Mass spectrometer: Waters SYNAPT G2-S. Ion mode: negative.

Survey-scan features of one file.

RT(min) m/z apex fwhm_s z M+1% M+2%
6.38 488.8152 2.6e2 17 - - -
6.38 396.8844 1.4e2 6 - - -
6.40 158.9790 4.5e2 35 - - -
6.40 257.9163 2.0e2 12 - - -
6.40 476.7779 1.9e2 7 - - -
6.40 196.9418 1.5e2 14 - - -
6.40 179.9835 1.4e2 7 - - -
6.42 231.9336 6.0e2 22 - - -
6.42 130.9669 5.1e2 7 - - -
6.42 350.8629 4.8e2 9 - - -
6.42 308.8627 4.6e2 20 - - -
6.42 309.8633 2.7e2 12 - - -
6.42 456.8613 2.5e2 18 - - -
6.42 519.1377 2.0e2 7 - - -
6.42 427.8630 1.8e2 14 - - -
6.42 171.0020 1.4e2 12 - - -
6.44 278.9061 6.8e2 13 - - -
6.44 326.9060 5.0e2 49 - - -
6.44 236.9294 4.9e2 22 - - -
6.44 305.8625 4.8e2 23 - - -
6.44 143.9385 3.9e2 34 - - -
6.44 285.9110 3.5e2 11 - - -
6.44 291.8852 3.1e2 34 - - -
6.44 201.1154 2.4e2 12 - - -
6.44 456.8678 2.4e2 28 - - -
6.44 187.9287 2.2e2 13 - - -
6.44 115.9199 1.3e2 9 - - -
6.46 171.1033 4.4e2 14 - - -
6.46 152.9794 3.9e2 10 - - -
6.46 264.8843 3.6e2 22 - - -
6.46 227.1289 2.2e2 6 - - -
6.48 472.8366 4.8e2 20 - - -
6.48 188.9333 3.8e2 43 - - -
6.48 494.7922 3.7e2 11 - - -
6.48 723.4091 2.7e2 7 - - -
6.48 328.8833 1.5e2 6 - - -
6.50 340.8377 5.4e2 21 - - -
6.50 229.0201 2.1e2 17 - - -
6.51 767.4359 4.8e2 3 - - -
6.51 136.8631 2.9e2 44 - - -
6.51 250.9095 2.2e2 7 - - -
6.51 234.9153 1.4e2 5 - - -
6.53 189.9356 1.9e2 16 - - -
6.53 184.9203 1.8e2 14 - - -
6.53 496.7917 1.8e2 17 - - -
6.55 262.8607 4.5e2 50 - - -
6.55 498.7880 4.1e2 17 - - -
6.55 334.8634 3.0e2 21 - - -
6.55 253.0771 2.5e2 7 - - -
6.55 178.9496 2.4e2 21 - - -
6.55 534.8086 2.3e2 19 - - -
6.55 104.9277 1.9e2 18 - - -
6.55 335.8693 1.9e2 8 - - -
6.55 145.9424 1.8e2 12 - - -
6.55 342.8493 1.5e2 8 - - -
6.56 218.9841 5.4e2 20 - - -
6.56 337.8629 3.8e2 9 - - -
6.56 191.9291 1.5e2 11 - - -
6.58 811.4640 4.1e2 4 - - -
6.58 420.8458 3.2e2 8 - - -
6.58 87.9252 3.1e2 24 - - -
6.58 154.9748 2.7e2 47 - - -
6.58 505.8022 2.5e2 8 - - -
6.58 472.8432 2.3e2 12 - - -
6.58 289.8868 2.2e2 10 - - -
6.58 494.7822 1.6e2 10 - - -
6.58 329.0351 1.6e2 6 - - -
6.58 183.1038 1.4e2 9 - - -
6.60 334.8835 3.0e2 10 - - -
6.60 353.0529 2.6e2 4 - - -
6.60 261.8534 2.5e2 26 - - -
6.60 150.9836 2.4e2 34 - - -
6.60 343.2144 2.4e2 8 - - -
6.60 318.9058 2.0e2 8 - - -
6.62 187.9443 4.1e2 9 - - -
6.62 267.0924 3.8e2 17 - - -
6.62 165.9039 2.6e2 24 - - -
6.62 209.9300 1.4e2 7 - - -
6.63 466.8250 3.0e2 5 - - -
6.63 453.1527 2.3e2 8 - - -
6.63 488.8300 1.7e2 7 - - -
6.65 267.8743 6.4e2 21 - - -
6.65 264.8791 4.1e2 9 - - -
6.65 332.0218 3.4e2 6 - - -
6.65 192.9310 3.4e2 27 - - -
6.65 180.9135 2.9e2 15 - - -
6.65 182.9554 2.9e2 22 - - -
6.65 181.0561 2.0e2 19 - - -
6.67 134.9883 7.3e2 38 - - -
6.67 287.0227 5.1e2 9 - - -
6.67 125.0975 4.7e2 6 - - -
6.67 158.9807 2.7e2 14 - - -
6.67 115.9203 2.0e2 11 - - -
6.67 191.9471 2.0e2 11 - - -
6.67 218.8700 1.8e2 6 - - -
6.68 443.8358 2.7e2 9 - - -
6.68 325.2053 2.5e2 14 - - -
6.68 159.8949 2.1e2 13 - - -
6.68 482.8162 1.9e2 9 - - -
6.70 316.8737 4.1e2 9 - - -
